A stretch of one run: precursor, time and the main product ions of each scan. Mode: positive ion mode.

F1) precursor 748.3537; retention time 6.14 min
<peaks>
(183.0965, 162)
(210.1881, 143)
(265.1331, 180)
(568.2948, 164)
(576.3329, 152)
(610.0248, 170)
(628.3312, 151)
(688.3276, 454)
(689.3398, 157)
(748.3520, 999)
</peaks>

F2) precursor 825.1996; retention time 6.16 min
<peaks>
(259.1278, 635)
(360.8269, 720)
(465.2736, 720)
(577.2048, 671)
(589.0147, 835)
(590.1707, 749)
(609.1279, 714)
(672.2831, 999)
(770.4014, 685)
(790.3945, 635)
</peaks>

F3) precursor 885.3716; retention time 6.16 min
<peaks>
(219.0261, 156)
(437.1898, 171)
(582.9088, 143)
(648.2930, 163)
(715.2656, 140)
(720.4421, 155)
(825.3472, 428)
(826.3631, 293)
(827.3452, 198)
(885.3658, 999)
</peaks>

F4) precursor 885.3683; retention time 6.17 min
<peaks>
(362.1701, 196)
(395.2417, 170)
(447.1482, 176)
(645.3021, 225)
(693.3538, 209)
(725.4202, 170)
(727.2659, 196)
(825.3402, 542)
(881.1503, 185)
(885.3798, 999)
</peaks>

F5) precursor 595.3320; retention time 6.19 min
<peaks>
(317.0616, 105)
(317.1412, 297)
(321.0548, 100)
(335.1522, 999)
(353.1626, 709)
(354.1620, 252)
(435.6622, 105)
(482.2483, 97)
(539.2704, 161)
(570.3157, 152)
</peaks>

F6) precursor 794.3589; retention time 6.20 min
<peaks>
(292.2007, 149)
(327.3442, 93)
(494.2487, 71)
(674.0306, 67)
(674.3081, 246)
(675.3123, 76)
(734.3380, 485)
(735.3512, 199)
(790.4188, 93)
(794.3625, 999)
</peaks>

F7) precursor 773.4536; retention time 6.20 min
<peaks>
(182.1257, 68)
(207.1413, 77)
(210.1365, 74)
(292.2087, 194)
(386.0343, 72)
(454.3453, 66)
(525.7615, 89)
(585.6458, 69)
(610.4128, 83)
(773.4525, 999)
</peaks>

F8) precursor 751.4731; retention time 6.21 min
<peaks>
(189.1283, 95)
(291.2672, 133)
(408.3061, 140)
(420.3043, 185)
(425.3343, 999)
(426.3386, 359)
(437.3395, 431)
(438.3422, 185)
(439.7212, 81)
(589.4189, 116)
</peaks>

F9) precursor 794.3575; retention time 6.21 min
<peaks>
(254.1047, 64)
(292.2006, 106)
(352.2231, 81)
(556.5162, 62)
(674.3100, 108)
(675.3147, 69)
(734.3340, 302)
(735.3391, 206)
(775.9124, 64)
(794.3540, 999)
</peaks>

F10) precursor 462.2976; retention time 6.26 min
<peaks>
(182.0573, 999)
(183.0598, 128)
(215.1460, 140)
(257.1872, 145)
(273.1866, 156)
(285.1913, 138)
(311.2366, 128)
(337.2775, 200)
(387.2910, 139)
(409.2649, 122)
</peaks>

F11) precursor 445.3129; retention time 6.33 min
<peaks>
(199.0618, 33)
(246.9369, 43)
(248.2502, 39)
(273.1508, 35)
(316.1888, 39)
(318.1845, 37)
(358.9136, 34)
(362.1691, 37)
(385.8314, 35)
(445.3153, 999)
</peaks>

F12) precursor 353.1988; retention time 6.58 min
<peaks>
(182.1151, 129)
(263.0915, 149)
(271.1099, 161)
(294.2473, 137)
(317.1310, 142)
(317.1807, 424)
(318.1821, 272)
(335.1888, 999)
(336.1961, 219)
(353.1983, 521)
</peaks>

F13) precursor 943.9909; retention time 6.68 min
<peaks>
(278.0347, 158)
(364.9686, 129)
(459.3089, 141)
(471.3431, 542)
(472.3574, 271)
(607.0575, 148)
(686.4518, 160)
(709.3861, 134)
(713.9540, 155)
(943.9926, 999)
</peaks>

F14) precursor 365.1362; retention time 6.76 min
<peaks>
(191.0679, 88)
(220.8827, 76)
(250.7986, 72)
(263.1532, 93)
(268.9532, 109)
(284.2946, 176)
(319.2412, 78)
(323.2276, 101)
(347.1456, 72)
(365.1355, 999)
</peaks>

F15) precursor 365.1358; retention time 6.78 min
<peaks>
(181.1238, 84)
(229.0861, 102)
(229.1923, 96)
(265.1453, 79)
(269.0184, 82)
(274.2276, 109)
(293.0044, 70)
(319.2094, 105)
(322.1919, 69)
(365.1354, 999)
</peaks>

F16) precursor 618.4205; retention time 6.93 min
<peaks>
(317.2119, 360)
(319.1942, 347)
(321.1233, 184)
(321.2441, 999)
(337.2833, 188)
(374.2372, 192)
(393.3581, 212)
(498.1912, 206)
(533.3081, 284)
(540.0086, 176)
</peaks>

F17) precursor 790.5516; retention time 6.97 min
<peaks>
(227.2010, 999)
(261.2204, 180)
(269.2714, 176)
(293.2179, 139)
(420.9653, 146)
(453.1745, 175)
(511.3499, 163)
(544.2910, 153)
(607.4315, 173)
(607.5536, 176)
</peaks>

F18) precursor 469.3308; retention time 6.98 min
<peaks>
(189.1613, 241)
(191.1434, 262)
(199.1443, 227)
(217.1584, 307)
(321.2003, 203)
(405.3174, 199)
(422.3131, 214)
(423.3182, 377)
(424.3299, 176)
(469.3264, 999)
</peaks>

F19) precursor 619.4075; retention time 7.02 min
<peaks>
(220.8886, 933)
(247.1629, 803)
(291.2350, 822)
(319.2368, 831)
(320.1924, 850)
(335.1953, 999)
(368.0259, 784)
(419.9766, 812)
(540.0026, 756)
(560.3087, 784)
</peaks>

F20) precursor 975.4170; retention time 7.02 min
<peaks>
(259.0999, 242)
(310.0294, 160)
(319.1921, 197)
(409.2349, 164)
(409.6766, 155)
(526.0536, 167)
(629.7803, 206)
(786.1097, 164)
(915.4121, 319)
(975.4224, 999)
</peaks>

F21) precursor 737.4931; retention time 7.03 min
<peaks>
(243.0966, 193)
(268.1137, 269)
(380.2435, 999)
(381.2431, 635)
(382.2699, 156)
(457.1630, 185)
(495.2338, 166)
(553.0115, 180)
(555.7764, 193)
(564.6675, 183)
</peaks>

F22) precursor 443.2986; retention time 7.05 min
<peaks>
(193.1560, 88)
(212.1226, 90)
(255.1772, 62)
(272.1495, 122)
(275.1849, 65)
(317.0789, 74)
(324.3307, 125)
(416.2855, 65)
(427.3896, 65)
(443.2984, 999)
</peaks>

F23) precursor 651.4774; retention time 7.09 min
<peaks>
(207.0968, 999)
(208.1003, 165)
(242.2885, 126)
(319.2216, 127)
(328.1617, 148)
(337.2312, 407)
(339.1867, 143)
(341.2012, 122)
(354.1740, 121)
(369.1809, 166)
</peaks>

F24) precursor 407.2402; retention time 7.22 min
<peaks>
(167.1014, 161)
(183.9381, 137)
(234.0861, 213)
(235.0976, 280)
(293.0966, 167)
(295.1160, 999)
(340.1613, 177)
(347.2129, 496)
(348.2227, 354)
(407.2346, 987)
</peaks>

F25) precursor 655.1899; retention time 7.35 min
<peaks>
(321.1321, 74)
(493.3181, 77)
(522.1348, 74)
(567.1765, 70)
(595.1710, 999)
(596.1720, 282)
(597.1677, 735)
(597.2343, 153)
(598.1820, 79)
(626.1500, 280)
</peaks>

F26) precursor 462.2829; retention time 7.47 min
<peaks>
(182.1303, 161)
(208.1322, 479)
(209.1132, 165)
(279.1540, 221)
(312.2694, 157)
(315.2393, 235)
(350.1551, 180)
(397.3451, 172)
(402.2552, 208)
(462.2861, 999)
</peaks>

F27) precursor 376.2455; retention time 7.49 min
<peaks>
(189.1075, 72)
(203.0892, 86)
(204.0982, 222)
(264.1236, 98)
(316.2227, 96)
(317.2210, 84)
(318.2297, 109)
(334.2417, 68)
(343.2274, 63)
(376.2489, 999)
</peaks>

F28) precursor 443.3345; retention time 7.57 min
<peaks>
(175.1463, 91)
(203.1882, 110)
(207.1426, 87)
(213.1629, 88)
(233.1809, 64)
(320.2016, 60)
(334.1845, 59)
(406.2356, 72)
(441.2987, 65)
(443.3337, 999)
</peaks>

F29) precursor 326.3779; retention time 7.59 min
<peaks>
(286.3035, 40)
(326.3794, 999)
</peaks>

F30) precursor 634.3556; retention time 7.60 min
<peaks>
(214.1546, 239)
(320.2036, 210)
(338.1986, 180)
(411.3245, 195)
(454.2755, 184)
(461.7487, 199)
(462.2161, 327)
(574.3320, 287)
(575.3551, 178)
(634.3564, 999)
</peaks>

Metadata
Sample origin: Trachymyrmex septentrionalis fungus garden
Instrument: maXis
Sample: material: fungus garden; method: C18 reversed phase, ESI, maXis Q-TOF; extract: dichloromethane/methanol
Project: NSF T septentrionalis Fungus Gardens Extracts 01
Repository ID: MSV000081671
